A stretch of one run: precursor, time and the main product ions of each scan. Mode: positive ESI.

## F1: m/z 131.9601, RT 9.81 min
• 86.097=22
• 121.965=100
• 122.968=5
• 131.961=39

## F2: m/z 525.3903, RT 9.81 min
• 161.057=12
• 205.108=8
• 254.275=6
• 285.308=7
• 302.304=6
• 490.498=8
• 508.515=13
• 522.601=100
• 523.579=24
• 525.396=12

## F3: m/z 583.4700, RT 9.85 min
• 96.089=10
• 243.765=11
• 280.302=24
• 281.309=10
• 298.310=25
• 374.880=14
• 504.603=10
• 566.557=38
• 567.556=16
• 583.475=100

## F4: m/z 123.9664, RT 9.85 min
• 82.935=5
• 83.059=4
• 84.053=7
• 105.951=4
• 123.964=100

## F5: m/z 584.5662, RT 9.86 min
• 280.300=9
• 281.305=16
• 298.308=22
• 299.310=16
• 316.321=12
• 548.536=14
• 566.548=31
• 567.547=23
• 582.383=15
• 584.558=100

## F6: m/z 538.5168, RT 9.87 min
• 133.095=11
• 145.107=11
• 189.165=10
• 252.268=33
• 264.268=100
• 265.274=30
• 282.281=33
• 283.280=14
• 520.513=69
• 521.511=49

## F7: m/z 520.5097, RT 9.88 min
• 98.984=32
• 123.113=20
• 146.111=23
• 256.028=19
• 256.265=71
• 264.266=100
• 265.271=59
• 299.323=34
• 502.503=65
• 520.512=63

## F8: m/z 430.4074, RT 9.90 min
• 100.073=6
• 119.087=9
• 135.119=5
• 140.108=8
• 142.170=6
• 416.242=6
• 428.302=16
• 428.381=8
• 428.420=6
• 430.407=100

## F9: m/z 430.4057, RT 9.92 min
• 131.087=7
• 133.106=7
• 149.132=7
• 161.134=9
• 166.086=5
• 189.165=5
• 397.382=6
• 428.300=21
• 428.403=7
• 430.401=100

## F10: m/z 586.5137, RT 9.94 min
• 161.137=11
• 201.166=13
• 298.319=12
• 344.843=11
• 512.289=10
• 565.550=9
• 583.478=37
• 584.475=10
• 584.543=12
• 586.516=100

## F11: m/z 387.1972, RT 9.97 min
• 182.094=5
• 296.337=5
• 320.202=7
• 341.195=4
• 347.230=5
• 384.279=5
• 385.261=27
• 385.287=23
• 387.198=100

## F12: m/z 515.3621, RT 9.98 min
• 102.091=6
• 181.947=5
• 292.260=5
• 371.990=5
• 463.163=5
• 475.419=5
• 512.494=7
• 513.411=8
• 513.443=6
• 515.357=100

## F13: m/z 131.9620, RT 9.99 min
• 121.966=100
• 122.963=12
• 131.961=26

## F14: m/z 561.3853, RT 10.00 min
• 195.038=10
• 252.266=11
• 264.268=100
• 265.278=9
• 282.288=14
• 515.320=12
• 546.523=61
• 559.375=78
• 559.517=17
• 561.387=35

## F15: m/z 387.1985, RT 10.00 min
• 180.052=16
• 184.882=4
• 243.934=5
• 321.225=5
• 341.194=11
• 385.195=4
• 385.257=15
• 385.293=11
• 385.333=4
• 387.194=100

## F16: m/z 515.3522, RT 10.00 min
• 101.068=4
• 177.114=4
• 201.125=5
• 232.218=5
• 304.062=6
• 339.271=5
• 512.181=4
• 512.507=6
• 513.406=4
• 515.354=100

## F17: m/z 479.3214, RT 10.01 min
• 98.983=33
• 116.992=6
• 135.124=6
• 257.138=6
• 267.172=4
• 311.138=5
• 312.135=4
• 382.370=4
• 436.360=4
• 479.323=100

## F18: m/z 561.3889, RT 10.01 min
• 195.038=18
• 264.268=98
• 265.275=13
• 282.281=14
• 515.310=11
• 546.528=81
• 559.382=100
• 559.524=32
• 559.867=11
• 561.387=39

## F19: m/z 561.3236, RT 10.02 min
• 252.271=16
• 264.272=46
• 265.273=18
• 282.280=12
• 515.326=6
• 528.513=9
• 546.528=28
• 559.380=96
• 559.511=18
• 561.322=100

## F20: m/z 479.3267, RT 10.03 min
• 87.045=21
• 98.986=100
• 124.934=17
• 125.097=30
• 146.104=23
• 201.075=23
• 277.185=16
• 297.222=19
• 431.339=18
• 435.377=21

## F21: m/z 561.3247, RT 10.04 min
• 85.066=5
• 137.136=5
• 264.267=22
• 282.277=12
• 515.323=6
• 546.529=23
• 559.383=90
• 559.434=5
• 559.512=10
• 561.326=100

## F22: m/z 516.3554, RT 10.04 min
• 158.964=17
• 283.267=20
• 325.101=26
• 371.207=18
• 379.240=21
• 469.318=29
• 474.403=15
• 479.327=39
• 513.715=15
• 516.361=100

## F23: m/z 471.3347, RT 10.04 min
• 85.101=4
• 170.154=6
• 230.250=5
• 427.316=5
• 467.752=5
• 468.493=4
• 468.546=4
• 469.311=9
• 469.365=9
• 471.329=100

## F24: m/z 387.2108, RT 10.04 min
• 138.128=22
• 154.890=17
• 207.207=16
• 237.142=13
• 248.141=14
• 274.102=14
• 307.187=23
• 385.063=14
• 385.257=100
• 385.374=18

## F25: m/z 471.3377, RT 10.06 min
• 95.086=58
• 137.133=73
• 220.173=60
• 227.058=67
• 236.061=69
• 274.275=60
• 282.273=62
• 283.264=62
• 468.415=100
• 468.472=78

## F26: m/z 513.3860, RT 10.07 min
• 147.039=98
• 161.054=100
• 175.071=69
• 235.094=76
• 244.235=60
• 321.149=79
• 474.988=71
• 475.858=76
• 511.274=76
• 511.446=64

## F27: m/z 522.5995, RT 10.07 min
• 98.980=4
• 198.063=4
• 282.277=7
• 287.267=5
• 310.118=5
• 464.331=4
• 479.333=18
• 481.275=4
• 519.340=9
• 522.597=100

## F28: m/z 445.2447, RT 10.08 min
• 121.101=4
• 149.042=3
• 258.108=3
• 286.257=4
• 399.232=17
• 413.488=4
• 428.299=4
• 443.306=12
• 443.332=13
• 445.240=100

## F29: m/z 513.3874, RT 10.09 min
• 98.962=15
• 134.085=14
• 161.055=35
• 311.165=15
• 397.301=16
• 429.262=16
• 467.367=16
• 475.399=13
• 511.390=17
• 513.390=100

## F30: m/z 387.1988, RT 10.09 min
• 183.165=5
• 224.222=4
• 271.177=8
• 283.150=7
• 330.343=6
• 341.199=5
• 385.188=4
• 385.261=15
• 385.289=16
• 387.198=100

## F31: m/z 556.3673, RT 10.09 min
• 87.044=100
• 121.100=31
• 259.245=48
• 271.276=34
• 351.248=35
• 377.152=34
• 509.420=39
• 510.410=37
• 554.419=76
• 554.473=37

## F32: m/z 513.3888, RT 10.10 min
• 157.123=17
• 228.227=17
• 247.231=17
• 345.128=20
• 397.310=16
• 469.317=30
• 495.417=17
• 511.186=25
• 511.365=31
• 513.392=100

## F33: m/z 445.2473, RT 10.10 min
• 103.071=7
• 143.086=6
• 175.033=6
• 309.204=7
• 400.235=7
• 401.253=5
• 442.429=7
• 443.307=28
• 443.333=34
• 445.241=100

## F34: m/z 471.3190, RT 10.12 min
• 285.098=29
• 305.155=33
• 424.254=33
• 425.342=43
• 428.035=32
• 453.788=46
• 468.411=100
• 468.478=67
• 469.342=43
• 469.479=37

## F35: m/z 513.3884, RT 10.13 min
• 83.086=9
• 147.037=30
• 256.261=10
• 265.252=9
• 283.261=7
• 385.177=8
• 431.249=7
• 469.316=12
• 511.334=9
• 513.392=100

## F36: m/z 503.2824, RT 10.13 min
• 101.070=5
• 123.117=5
• 163.147=4
• 399.238=11
• 437.184=5
• 457.282=23
• 475.429=4
• 501.337=19
• 501.372=14
• 503.284=100

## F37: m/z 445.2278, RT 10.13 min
• 139.141=23
• 140.046=24
• 165.087=31
• 170.962=31
• 203.135=29
• 283.153=46
• 301.191=38
• 381.044=26
• 399.240=82
• 443.326=100

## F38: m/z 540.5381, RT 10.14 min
• 256.256=18
• 281.294=25
• 284.293=20
• 509.396=13
• 522.523=66
• 523.534=13
• 537.235=18
• 538.350=16
• 538.539=17
• 540.534=100

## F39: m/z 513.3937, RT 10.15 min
• 111.119=14
• 147.043=36
• 181.159=15
• 185.114=15
• 230.212=16
• 283.261=20
• 445.015=18
• 446.256=16
• 511.453=16
• 513.387=100

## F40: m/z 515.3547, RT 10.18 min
• 111.116=10
• 133.026=11
• 229.218=6
• 255.233=6
• 263.148=8
• 287.139=8
• 305.135=8
• 511.658=11
• 513.392=29
• 515.354=100

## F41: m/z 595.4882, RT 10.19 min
• 224.920=3
• 255.244=5
• 273.176=4
• 310.281=4
• 458.779=3
• 542.526=3
• 558.456=4
• 593.388=5
• 593.470=8
• 595.489=100

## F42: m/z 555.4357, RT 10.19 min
• 85.098=14
• 130.890=13
• 274.150=12
• 327.229=41
• 385.098=13
• 513.367=12
• 553.298=19
• 553.334=23
• 553.497=28
• 555.428=100

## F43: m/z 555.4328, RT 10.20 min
• 87.045=10
• 113.128=8
• 141.166=8
• 158.896=9
• 273.184=35
• 327.225=48
• 409.015=11
• 553.488=16
• 553.864=10
• 555.438=100

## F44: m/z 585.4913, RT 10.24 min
• 227.203=26
• 300.200=8
• 303.242=14
• 402.406=8
• 539.992=9
• 582.372=13
• 582.473=18
• 582.871=11
• 583.441=11
• 585.487=100

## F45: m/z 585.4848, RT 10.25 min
• 199.132=11
• 227.202=14
• 247.930=10
• 255.232=13
• 283.263=36
• 582.380=21
• 582.440=16
• 582.883=14
• 583.437=20
• 585.481=100

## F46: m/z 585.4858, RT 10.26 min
• 117.088=3
• 178.126=4
• 199.165=3
• 201.042=3
• 227.199=3
• 283.263=11
• 337.224=4
• 367.240=3
• 438.772=3
• 585.483=100

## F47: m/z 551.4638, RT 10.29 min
• 89.056=5
• 100.043=3
• 119.083=4
• 136.024=3
• 207.117=4
• 283.268=3
• 432.314=3
• 535.514=5
• 539.117=3
• 551.467=100

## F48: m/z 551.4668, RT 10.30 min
• 155.070=4
• 173.130=3
• 198.086=3
• 227.201=3
• 337.198=3
• 465.196=3
• 486.692=3
• 548.461=3
• 549.416=3
• 551.465=100

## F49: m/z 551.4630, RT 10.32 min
• 97.098=7
• 215.185=15
• 299.056=7
• 435.368=7
• 449.073=7
• 526.583=8
• 548.399=7
• 549.282=7
• 549.363=14
• 551.465=100

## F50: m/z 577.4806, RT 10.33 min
• 91.096=10
• 105.073=12
• 263.239=17
• 281.248=12
• 515.740=13
• 574.367=60
• 574.421=12
• 574.522=21
• 575.396=54
• 577.482=100

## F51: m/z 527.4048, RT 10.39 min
• 81.071=5
• 121.099=5
• 161.054=30
• 162.051=5
• 227.206=5
• 283.246=5
• 386.987=6
• 411.323=7
• 525.383=10
• 527.406=100

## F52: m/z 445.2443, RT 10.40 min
• 149.087=6
• 155.064=4
• 332.152=5
• 361.203=7
• 399.236=6
• 442.876=5
• 443.258=8
• 443.297=18
• 443.330=14
• 445.239=100

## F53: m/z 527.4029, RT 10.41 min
• 151.155=3
• 161.054=11
• 162.061=4
• 227.205=4
• 265.245=8
• 405.226=3
• 524.605=4
• 525.294=7
• 525.876=3
• 527.403=100

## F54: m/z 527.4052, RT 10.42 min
• 147.038=10
• 162.065=14
• 265.253=14
• 266.262=14
• 283.262=15
• 284.278=9
• 411.309=9
• 525.311=11
• 525.365=11
• 527.405=100

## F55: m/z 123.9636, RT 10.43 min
• 122.970=4
• 123.091=15
• 123.964=92
• 124.041=5
• 124.063=8
• 124.087=100

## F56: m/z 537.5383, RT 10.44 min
• 151.967=10
• 257.277=11
• 281.294=17
• 282.281=100
• 283.281=35
• 299.304=31
• 300.325=8
• 445.418=8
• 477.200=7
• 537.534=79

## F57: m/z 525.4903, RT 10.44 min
• 139.113=11
• 143.149=11
• 147.038=13
• 243.228=12
• 265.252=31
• 283.257=16
• 483.438=11
• 522.601=100
• 523.320=12
• 523.604=28

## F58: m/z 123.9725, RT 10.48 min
• 105.954=100

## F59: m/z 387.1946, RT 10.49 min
• 163.062=4
• 283.146=4
• 341.195=19
• 342.930=4
• 343.202=3
• 368.393=4
• 385.209=5
• 385.257=27
• 385.426=4
• 387.198=100

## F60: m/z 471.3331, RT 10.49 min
• 107.084=10
• 149.133=9
• 334.313=7
• 354.165=7
• 381.209=6
• 423.326=6
• 468.131=8
• 468.420=25
• 469.439=12
• 471.332=100

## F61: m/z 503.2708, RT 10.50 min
• 204.141=38
• 245.141=21
• 411.273=29
• 437.198=21
• 457.279=50
• 458.932=21
• 459.317=23
• 481.801=34
• 500.399=21
• 501.326=100

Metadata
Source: Homo sapiens
MS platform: maXis impact HD
Study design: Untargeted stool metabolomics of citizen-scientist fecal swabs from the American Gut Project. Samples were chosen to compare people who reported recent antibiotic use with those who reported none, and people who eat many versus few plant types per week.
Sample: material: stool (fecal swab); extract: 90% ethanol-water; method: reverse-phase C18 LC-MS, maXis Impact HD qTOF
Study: American Gut Phase 1 - Metabolomics
Keywords: human, stool, fecal, metabolome
